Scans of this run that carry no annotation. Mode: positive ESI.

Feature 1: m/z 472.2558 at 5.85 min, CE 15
strong (>30%): 472.2572
weak (<5%): 111.8880 136.9621 138.1529 155.9861 165.9043 238.7488 254.7538 262.0645 277.1440 295.1217 295.1488 295.1828 297.1035 297.1659 297.2020 299.9264 300.1574 309.1647 310.1075 315.0722 323.1998 344.1728 368.4097 389.8555 409.2249 426.4666 433.7045

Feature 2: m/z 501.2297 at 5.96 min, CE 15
strong (>30%): 145.0170 182.0057 191.1404 306.1333 325.1505 325.1837 325.1974 327.1197 332.3589 415.1299 438.9149 440.1981
medium (5-30%): 110.1028 150.9865 176.1442 203.1466 227.1841 228.7899 246.0724 266.0728 278.1382 293.1366 301.1420 309.1147 314.3315 369.1404 378.1687 439.1989

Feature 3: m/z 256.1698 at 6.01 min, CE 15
strong (>30%): 110.0234 118.9179 119.0865 121.1008 126.9696 130.0760 133.0625 134.1057 137.0237 143.0858 149.0952 155.0862 155.8653 160.9797 168.0783 169.0336 172.9891 173.0955 184.0753 185.9127 189.8673 199.0747 200.1518 208.0751 228.1042 237.1240 238.2240 242.0409

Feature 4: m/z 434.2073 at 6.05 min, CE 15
strong (>30%): 167.0857 168.0900 259.1307
medium (5-30%): 107.0866 121.0631 121.0690 133.0680 149.0590 164.0640 167.1256 181.0809 199.0284 203.1078 217.0323 241.0896 257.1142 260.0986 260.1305 260.1945 261.0846 261.1440 264.1096 273.0963 314.1254 339.1515 355.1460 417.1146 417.2226

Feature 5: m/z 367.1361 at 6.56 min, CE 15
strong (>30%): 115.0502 124.0552 192.0146 195.8159 199.0211 203.0713 222.7887 272.2415 279.9615 298.8518 323.7282 358.3303
medium (5-30%): 102.1195 118.9064 128.0063 128.0642 129.8509 139.9840 143.0542 152.1054 197.0263 202.2184 226.9808 296.9338 297.0342 321.9948 327.8464 367.1358

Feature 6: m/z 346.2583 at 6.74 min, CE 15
strong (>30%): 106.0775 116.0516 116.9531 135.0808 142.0749 145.1003 146.0989 165.0909 178.0709 194.0586 204.1060 208.1254 222.1299 224.1097 231.0538 237.0656 239.1151 240.0995 247.0650 248.0743 250.1284 251.0820 267.0717 273.0645 274.1866 329.1648 331.1933 346.2556

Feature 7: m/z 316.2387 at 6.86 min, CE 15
strong (>30%): 103.0576 105.0717 107.0831 117.0686 119.0857 123.0861 127.0552 133.1022 142.0805 159.1163 161.0959 161.1320 163.1089 164.0817 167.1127 169.1045 173.1339 181.0879 187.1085 189.0922 203.0877 207.1167 209.9311 211.0853 212.2235 217.0854 259.1011 281.2235

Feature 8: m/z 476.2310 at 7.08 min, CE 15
strong (>30%): 303.1564 303.1936
medium (5-30%): 121.1028 132.0576 147.1181 217.0318 263.1623 283.2405 304.1608
weak (<5%): 138.1014 183.1232 199.0231 203.2231 461.2126

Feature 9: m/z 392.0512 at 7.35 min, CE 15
strong (>30%): 121.1004 149.0240 198.1017
medium (5-30%): 108.9742 117.0681 119.0866 122.0719 127.0577 141.0748 147.1166 161.0970 177.1148 185.1302 198.1420 203.1439 205.0545 212.1068 214.1669 249.1659 255.0521 270.1127 271.1699 278.2112 294.1820 312.0668 318.1458 327.9835 353.1922

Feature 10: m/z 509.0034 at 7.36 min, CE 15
strong (>30%): 337.2353
medium (5-30%): 261.2251 279.2298 333.0999 333.2033 335.2183
weak (<5%): 138.1362 145.1025

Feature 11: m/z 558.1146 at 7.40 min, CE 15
strong (>30%): 382.0829
medium (5-30%): 300.0866 301.0904 362.0764 383.0870
weak (<5%): 302.1035

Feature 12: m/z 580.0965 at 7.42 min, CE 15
strong (>30%): 113.9395 131.0867 145.0907 155.9562 199.0226 206.9744 219.0255 239.0205 265.0866 286.0654 329.2126 336.0151 365.1017 405.2214 460.2693 572.7206 580.1017
medium (5-30%): 124.0772 157.0115 228.1495 389.0578 407.2736 409.9368 414.6762 432.1468 479.8503 524.2529 555.3885

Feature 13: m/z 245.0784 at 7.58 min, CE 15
strong (>30%): 108.0636 117.1479 133.1283 141.0675 143.0938 144.1676 146.0451 149.0020 151.0470 158.0956 160.2100 160.8414 161.9942 188.2058 190.0836 196.9113 203.9616 211.0153 214.7752 220.2757 231.1880 235.2345 236.2129 237.7668 240.9095
medium (5-30%): 156.1500 165.1491 200.0189

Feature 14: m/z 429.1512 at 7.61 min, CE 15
strong (>30%): 105.0716 108.0455 131.0850 135.1198 151.1141 164.0394 167.0851 175.1131 189.1294 211.1476 219.1791 241.0949 248.1337 253.1401 261.1862 273.0227 281.1957 283.0109 298.8602 306.1478 313.1122 321.2623 332.7583 339.2637 365.2072 414.3234 414.7699 426.2840

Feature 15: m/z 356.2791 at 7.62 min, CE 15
strong (>30%): 102.0474 105.0690 109.0651 139.0393 141.0670 165.1043 171.1173 179.0873 180.0815 181.0587 182.8847 183.0663 184.1176 187.0526 188.1566 203.0846 221.1505 227.0726 230.0010 241.2013 260.1154 285.7490 312.2019 316.1040 317.1793 318.0188 323.1988 354.3637

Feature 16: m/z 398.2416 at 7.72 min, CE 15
strong (>30%): 398.2417
weak (<5%): 382.2096

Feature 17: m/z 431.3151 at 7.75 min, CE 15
strong (>30%): 117.0728 129.0684 140.9182 156.0453 165.0726 165.8405 168.0871 179.0229 187.0753 241.8898 276.1264 289.1770 311.2595 315.1336 321.8421 351.2377 359.1548 371.1826 381.0563 401.6686 410.1054 429.1009
medium (5-30%): 148.0776 186.0152 293.1000 322.0312 386.2122 392.1490

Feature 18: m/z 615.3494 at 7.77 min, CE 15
strong (>30%): 439.3127 439.3279 615.3495
medium (5-30%): 164.0026 188.7863 274.8509 312.9067 314.1390 323.8562 326.0382 328.3012 341.1497 353.4062 364.3263 411.1878 414.1427 428.6862 440.3203 469.0841 483.6827 506.2409 534.9231 539.0707 543.0159 549.8977 553.7896 598.3423 606.4832

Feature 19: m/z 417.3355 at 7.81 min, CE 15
strong (>30%): 106.0758 119.0895 121.1019 121.1241 128.0647 147.1163 155.0868 161.1362 162.0186 181.1257 199.0195 205.1233 222.0898 238.0027 239.8799 245.1846 249.8379 255.2149 320.8675 332.0836 403.1565

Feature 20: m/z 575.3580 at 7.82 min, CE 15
strong (>30%): 110.0722 156.9836 199.0188 221.0015 222.8873 243.1221 244.0902 250.1954 271.9585 280.0938 292.1205 316.1471 322.7879 364.2780 364.2881 384.0950 399.2484 400.2508 424.0367 463.6925 514.7070 516.1543 534.2734 560.2267
medium (5-30%): 116.0531 154.9684 498.0896

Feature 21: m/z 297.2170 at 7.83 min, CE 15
strong (>30%): 107.0833 112.9902 121.1034 126.8985 139.1115 142.0713 146.1103 148.9956 149.9041 176.8581 186.0323 197.0642 217.1452 217.2776 217.8835 221.0955 240.1145 270.1105

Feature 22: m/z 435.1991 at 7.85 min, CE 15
strong (>30%): 109.1013 119.0470 142.0787 160.1921 179.9128 180.0685 191.1377 193.1400 206.0370 221.7912 222.2311 230.1425 236.1069 259.1666 276.0624 301.7896 314.8737 315.0449 324.8159 325.7470 353.2965 359.1444 376.8198 380.7867 396.3490 399.1890 410.8937 420.3620

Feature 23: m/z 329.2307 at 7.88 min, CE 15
strong (>30%): 102.9829 146.0634 157.0665 160.0744 172.0821 184.1120 288.2202 329.2302
medium (5-30%): 108.1341 117.0610 143.0760 147.1155 148.0368 149.0394 149.0453 172.0753 181.1021 185.0827 210.1294 211.1039 213.1224 231.1349 236.0307 265.1387 286.2233 289.3122 308.0356 313.2515

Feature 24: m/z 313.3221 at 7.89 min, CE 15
strong (>30%): 111.0167 112.1389 117.0704 170.9958 176.1020 176.1076 188.1028 196.9094 200.1169 206.0837 225.1633 226.1330 248.8765 257.2252 268.2632 289.1882 296.2491

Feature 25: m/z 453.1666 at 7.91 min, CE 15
strong (>30%): 281.1480 453.1642
medium (5-30%): 114.9668 125.8605 135.9576 136.9878 168.9032 195.0676 220.2160 250.0227 255.7677 297.6874 303.7802 311.8028 318.2521 331.7701 332.8782 336.7693 362.3609 375.0041 379.6744 384.6564 387.7342 406.4257 413.2604 440.6653 442.9536 448.7340

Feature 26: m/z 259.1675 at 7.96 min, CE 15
strong (>30%): 107.0867 112.9855 134.0953 147.1165 148.9379 161.1073 190.0512 190.0662 192.1388 195.9383 228.0888
medium (5-30%): 150.1044 159.1052

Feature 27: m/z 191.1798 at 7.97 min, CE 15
strong (>30%): 105.0702 107.0300 107.1266 132.9085 135.0451 136.0506 167.0816

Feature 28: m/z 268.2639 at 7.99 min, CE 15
strong (>30%): 111.8598 116.9716 131.9999 142.1013 147.8262 152.0614 152.1353 153.8373 165.0681 166.9009 168.8214 168.8741 180.9186 187.2201 193.0172 204.2197 209.1219 223.2585 228.2722 232.2159 235.7336 237.0029 240.8533 242.0718 242.9740 261.1051 263.9000 268.2675

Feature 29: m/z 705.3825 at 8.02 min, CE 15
strong (>30%): 224.1473 232.8125 244.8699 334.1339 355.8306 356.0174 418.8387 438.7951 441.0147 452.1046 453.6660 512.1905 532.3632 543.6535 546.7195 560.6661 569.6860 648.2591 677.4457 687.1969 703.2828
medium (5-30%): 323.8673 355.7760 369.1599 410.4245 606.4875 635.9940 649.4918

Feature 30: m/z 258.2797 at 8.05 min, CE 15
strong (>30%): 100.9046 107.9447 110.1456 111.0553 123.9050 147.9600 153.0711 155.9114 157.0272 163.1826 167.0907 175.9366 210.8963 212.0517 221.8593 226.8215 242.8149 243.7917 248.8190 248.8977 258.2823
medium (5-30%): 159.1107 172.1072 188.1368 206.1982 218.9762 222.1917 233.0960

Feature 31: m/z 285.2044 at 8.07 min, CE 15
strong (>30%): 123.0516 125.0191 142.0806 154.0804 156.0963 168.1316 175.8641 176.9031 183.1195 190.9483 202.1542 202.8552 216.8864 227.1982 239.1300 244.9937 255.8031 271.2236 285.2028

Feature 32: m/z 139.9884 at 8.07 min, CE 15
strong (>30%): 100.9560 115.0568 116.9664

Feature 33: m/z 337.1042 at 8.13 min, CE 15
strong (>30%): 337.1046
medium (5-30%): 135.9306 135.9541 136.0102 137.1002 146.0394 158.0670 175.0728 176.8448 207.8648 210.7644 210.7975 225.8357 238.8602 241.0166 262.0624 262.3215 269.8394 273.7560 273.9983 282.1386 285.1780 285.9521 295.1835 305.8157 306.8814 309.0670 335.0263

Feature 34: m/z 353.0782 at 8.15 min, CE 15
strong (>30%): 103.0760 105.0705 107.0842 117.0695 119.0829 121.1008 125.0015 130.0813 131.0824 135.1191 147.1163 149.1302 159.1161 161.1315 163.1464 186.1397 191.1098 215.1759 215.1818 219.1392 228.1142 229.8930 247.1730 255.8595 259.1741 290.2770 307.7118 326.3233

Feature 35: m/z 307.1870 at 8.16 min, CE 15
strong (>30%): 142.9960 156.8881 239.1310 249.1058 307.1911
medium (5-30%): 149.1143

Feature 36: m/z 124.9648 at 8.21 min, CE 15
strong (>30%): 124.0766

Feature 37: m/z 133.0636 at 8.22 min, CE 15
strong (>30%): 117.9603

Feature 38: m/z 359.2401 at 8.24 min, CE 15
strong (>30%): 359.2396
weak (<5%): 105.1123 162.1397 162.8719 182.0458 187.1681 203.0858 208.2084 219.7647 239.9185 244.7976 249.2030 253.8359 257.1070 263.3055 271.0291 272.1672 276.2386 280.9074 281.0819 286.9897 287.8252 288.6964 291.8370 295.1700 302.7143 304.0431 357.6951

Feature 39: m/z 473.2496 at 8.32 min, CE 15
strong (>30%): 473.2494
medium (5-30%): 105.0711 147.1162 160.0264 161.1322 163.0016 199.0232 214.1635 217.0307 221.8747 235.9463 246.1649 289.8964 326.2874 331.9698 339.8799 345.4254 354.7418 370.7711 379.8947 391.2855 391.9009 416.3401 416.7829 423.0803 432.4913 445.9019 455.2440

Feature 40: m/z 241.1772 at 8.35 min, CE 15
strong (>30%): 113.0156 115.9771 127.9518 144.0887 185.0984 208.1139 224.1531

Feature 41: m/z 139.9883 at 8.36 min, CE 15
strong (>30%): 100.9562 103.0521 134.4125

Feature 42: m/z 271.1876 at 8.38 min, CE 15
strong (>30%): 100.0873 107.9064 120.0952 132.8872 140.8190 142.0342 153.1169 165.0697 165.8008 167.9692 171.9302 187.8122 188.0240 191.2372 191.7719 191.8086 195.9977 210.8787 231.1111 231.1379 234.8543 238.9055 240.1096 242.7402 243.2204 248.7606 256.1366 260.0088

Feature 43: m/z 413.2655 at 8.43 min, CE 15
strong (>30%): 147.1138 157.1016 170.9456 221.0659 231.0016 255.0310 257.1084 261.1154 301.1444 326.9619
medium (5-30%): 295.2676 343.2788

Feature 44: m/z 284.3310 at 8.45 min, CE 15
strong (>30%): 284.3307
weak (<5%): 110.0547 129.9836 159.9488 161.1646 164.0980 166.1561 173.8669 174.8594 174.8658 178.9632 180.0417 186.8160 188.9439 193.7933 198.2102 201.2075 210.8882 212.8962 215.8909 223.0706 226.1348 226.9790 247.9515 250.9113 261.1327 265.8090 272.7121

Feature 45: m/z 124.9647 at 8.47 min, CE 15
strong (>30%): 116.2568

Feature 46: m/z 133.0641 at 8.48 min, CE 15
strong (>30%): 100.9568 104.4640 128.9614

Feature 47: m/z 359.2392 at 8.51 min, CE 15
strong (>30%): 359.2390
medium (5-30%): 120.0832 129.0790 135.1216 154.9191 155.0764 172.1810 177.1037 181.1609 183.1389 185.7979 197.0717 223.1180 224.0788 224.8044 225.0744 245.0574 248.0776 262.9312 293.2195 299.1245 307.1379 311.3380 312.2773 319.6889 329.7920 333.2589 348.2412

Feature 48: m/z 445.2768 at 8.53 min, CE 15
strong (>30%): 140.1376 184.8918 199.0225 225.0528 252.0767 254.8232 255.2090 275.1827 283.2590 308.0000 310.7613 326.2322 375.8807 380.1205 381.1957 387.0165 395.3248 407.1885 408.2964 412.1710 421.2071 429.1662 445.2751
medium (5-30%): 154.9679 233.0758 260.9800 284.2645 445.2834

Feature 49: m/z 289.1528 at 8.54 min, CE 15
strong (>30%): 105.0182 119.9443 123.1200 130.0390 131.0598 141.0929 175.1471 176.1189 185.1301 191.0255 203.2337 203.9699 232.1014 258.9632 264.1505 271.2632 278.1053

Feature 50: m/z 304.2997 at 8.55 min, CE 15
strong (>30%): 121.0888 124.0892 172.0764 181.0493 184.8851 196.0880 245.2061
medium (5-30%): 158.1070 169.0762

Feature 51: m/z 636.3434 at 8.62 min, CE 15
strong (>30%): 636.3463
weak (<5%): 203.2522 226.1311 247.0043 270.7787 278.2510 308.0173 367.6674 388.9356 391.8945 423.0532 427.8248 435.2206 449.2388 463.0282 478.8269 479.2499 507.8368 509.7199 523.1663 552.3076 553.3050 575.3272 588.0889 591.8022 593.0635 605.6284 634.4700

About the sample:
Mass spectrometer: Waters SYNAPT G2-S
